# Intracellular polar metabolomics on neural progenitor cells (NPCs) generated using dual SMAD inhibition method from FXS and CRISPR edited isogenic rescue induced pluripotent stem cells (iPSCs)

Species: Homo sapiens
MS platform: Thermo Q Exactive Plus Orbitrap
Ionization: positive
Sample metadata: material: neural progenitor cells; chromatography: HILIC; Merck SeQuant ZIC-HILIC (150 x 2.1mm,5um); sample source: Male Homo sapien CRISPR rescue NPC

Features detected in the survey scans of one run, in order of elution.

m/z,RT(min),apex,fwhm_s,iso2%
178.072,6.60,1.0e5,50,-
196.116,6.60,7.5e4,19,-
149.082,6.60,7.3e4,23,-
169.133,6.62,1.1e5,50,-
118.134,6.62,1.1e5,32,-
278.247,6.62,1.1e5,24,-
82.066,6.62,8.8e4,34,-
179.154,6.62,7.6e4,36,-
200.139,6.62,6.5e4,13,-
160.034,6.65,6.1e5,16,-
194.048,6.65,4.9e5,14,-
220.093,6.65,2.9e5,19,-
294.129,6.65,2.7e5,13,-
339.373,6.65,2.0e5,69,-
235.080,6.65,1.9e5,19,-
236.072,6.65,1.5e5,20,-
121.076,6.65,1.4e5,86,-
135.092,6.65,1.4e5,86,-
175.144,6.65,1.1e5,52,-
222.123,6.65,7.8e4,56,-
200.058,6.65,6.7e4,14,-
116.084,6.67,4.4e5,13,-
116.031,6.67,4.4e5,11,-
138.052,6.67,4.1e5,13,-
91.055,6.67,2.8e5,16,-
283.132,6.67,2.7e5,16,-
390.148,6.67,2.4e5,10,-
79.042,6.67,2.1e5,21,-
150.077,6.67,2.0e5,17,-
378.132,6.67,1.9e5,14,-
275.101,6.67,1.7e5,11,-
252.191,6.67,1.3e5,21,-
182.092,6.67,1.3e5,82,-
315.205,6.67,1.3e5,19,-
285.111,6.67,1.3e5,10,-
213.094,6.67,9.5e4,51,-
445.164,6.67,8.7e4,9,-
98.060,6.69,4.0e5,17,-
124.076,6.69,2.6e5,16,-
71.063,6.69,2.3e5,14,-
310.107,6.69,2.2e5,13,-
231.134,6.69,2.2e5,162,-
94.065,6.69,1.8e5,34,-
192.576,6.69,1.4e5,6,-
354.168,6.69,1.1e5,14,-
126.091,6.72,2.2e5,19,-
125.107,6.72,1.8e5,163,-
192.138,6.72,1.2e5,56,-
280.186,6.72,1.1e5,41,-
163.144,6.72,9.8e4,50,-
198.112,6.74,2.7e5,20,-
226.045,6.74,1.6e5,16,-
236.044,6.74,1.3e5,11,-
206.102,6.74,1.2e5,24,-
174.128,6.74,1.2e5,174,-
178.118,6.74,1.2e5,9,-
178.086,6.74,1.0e5,26,-
189.159,6.74,1.0e5,89,-
156.102,6.74,9.5e4,14,-
75.057,6.74,6.5e4,30,-
116.110,6.77,4.5e5,11,-
327.158,6.77,2.9e5,14,-
255.155,6.77,2.1e5,37,-
216.123,6.77,1.9e5,13,-
142.086,6.77,1.6e5,29,-
247.106,6.77,1.6e5,27,-
162.091,6.77,1.5e5,20,-
239.160,6.77,1.5e5,23,-
225.144,6.77,1.4e5,34,-
153.138,6.77,1.4e5,24,-
224.091,6.77,1.3e5,19,-
268.186,6.77,1.1e5,29,-
184.144,6.77,9.4e4,19,-
158.165,6.77,9.2e4,41,-
157.045,6.77,8.9e4,9,-
241.154,6.79,3.7e5,17,-
139.106,6.79,3.4e5,74,-
140.068,6.79,2.4e5,23,-
111.044,6.79,2.0e5,24,-
95.049,6.79,1.4e5,13,-
193.133,6.79,1.3e5,23,-
237.196,6.79,1.1e5,19,-
83.050,6.79,9.7e4,33,-
160.181,6.79,9.3e4,92,-
150.091,6.79,7.6e4,14,-
170.048,6.81,1.7e5,21,-
197.128,6.81,1.5e5,19,-
216.084,6.81,1.0e5,13,-
119.049,6.84,3.8e5,16,-
147.044,6.84,3.2e5,17,-
118.065,6.84,1.6e5,21,-
140.070,6.84,1.5e5,31,-
166.058,6.84,1.4e5,11,-
121.065,6.84,1.4e5,13,-
282.202,6.84,9.6e4,20,-
144.138,6.84,9.0e4,43,-
225.123,6.84,8.4e4,16,-
196.097,6.84,8.1e4,11,-
240.101,6.84,6.5e4,14,-
388.228,6.84,5.8e4,13,-
190.122,6.84,5.6e4,9,-
256.069,6.86,2.7e5,23,-
180.113,6.86,1.4e5,81,-
184.060,6.86,1.2e5,20,-
228.101,6.86,1.0e5,14,-
189.113,6.86,6.8e4,13,-
222.123,6.86,6.1e4,20,-
97.076,6.88,4.9e5,114,-
179.154,6.88,1.4e5,17,-
157.170,6.88,6.6e4,14,-
300.201,6.88,6.2e4,20,-
128.118,6.91,4.3e5,96,-
97.992,6.91,3.3e5,96,-
262.077,6.91,1.7e5,20,-
105.122,6.91,1.3e5,79,-
119.118,6.91,1.3e5,34,-
106.099,6.91,1.1e5,31,-
137.082,6.91,9.4e4,27,-
208.133,6.91,9.1e4,24,-
91.095,6.91,8.3e4,14,-
156.077,6.91,8.0e4,11,-
103.123,6.91,7.2e4,43,-
164.128,6.91,6.4e4,16,-
147.076,6.93,4.1e5,16,-
128.126,6.93,1.1e5,41,-
200.103,6.93,1.1e5,14,-
148.116,6.93,1.1e5,20,-
89.071,6.93,8.9e4,39,-
134.117,6.93,7.3e4,16,-
124.052,6.93,6.8e4,7,-
201.087,6.96,6.0e5,14,-
343.233,6.96,1.1e5,7,-
128.090,6.96,1.0e5,27,-
219.111,6.96,9.8e4,17,-
281.109,6.96,9.7e4,10,-
212.084,6.96,8.9e4,19,-
241.092,6.96,6.9e4,9,-
105.099,6.96,6.2e4,9,-
255.100,6.98,2.5e5,17,-
129.139,6.98,2.4e5,93,-
229.154,6.98,2.3e5,13,-
141.051,6.98,2.1e5,102,-
191.186,6.98,1.5e5,53,-
125.082,6.98,1.4e5,29,-
131.162,6.98,1.2e5,46,-
209.149,6.98,9.2e4,14,-
277.082,6.98,8.0e4,16,-
332.330,7.00,4.5e5,21,-
130.050,7.00,4.4e5,17,-
118.082,7.00,1.8e5,36,-
344.227,7.00,8.3e4,29,-
136.097,7.00,8.1e4,43,-
178.097,7.00,7.6e4,13,-
166.046,7.00,7.3e4,43,-
84.045,7.03,2.0e5,23,-
195.106,7.03,1.9e5,91,-
350.101,7.03,1.7e5,10,-
279.093,7.03,1.2e5,102,-
119.086,7.03,1.0e5,52,-
149.082,7.03,6.5e4,26,-
179.129,7.03,5.7e4,7,-
365.206,7.03,4.8e4,14,-
123.085,7.05,4.7e5,82,-
105.074,7.05,9.0e4,66,-
210.112,7.05,7.7e4,44,-
210.133,7.05,6.2e4,21,-
102.128,7.08,5.7e5,69,-
175.108,7.08,8.3e4,44,-
239.248,7.08,7.2e4,27,-
177.066,7.08,5.7e4,21,-
75.056,7.08,5.7e4,30,-
187.144,7.10,1.4e5,10,-
130.106,7.10,1.2e5,39,-
126.066,7.10,1.0e5,24,-
114.128,7.10,8.7e4,14,-
114.078,7.10,7.4e4,53,-
200.068,7.10,7.3e4,9,-
114.105,7.10,5.4e4,11,-
144.113,7.12,4.1e5,86,-
263.196,7.12,2.9e5,14,-
163.109,7.12,2.1e5,10,-
178.133,7.12,1.8e5,97,-
264.191,7.12,1.2e5,49,-
156.990,7.12,1.0e5,29,-
304.140,7.12,8.6e4,23,-
278.994,7.12,7.8e4,11,-
275.090,7.12,7.8e4,34,-
150.091,7.12,7.7e4,7,-
170.096,7.12,7.7e4,29,-
259.950,7.12,6.9e4,11,-
142.123,7.12,6.8e4,33,-
122.086,7.12,6.6e4,19,-
139.018,7.15,5.4e5,84,-
162.106,7.15,3.5e5,13,-
146.129,7.15,2.2e5,13,-
82.014,7.15,1.7e5,59,-
128.954,7.15,1.6e5,19,-
380.148,7.15,8.9e4,11,-
161.128,7.15,8.3e4,34,-
163.053,7.15,6.3e4,9,-
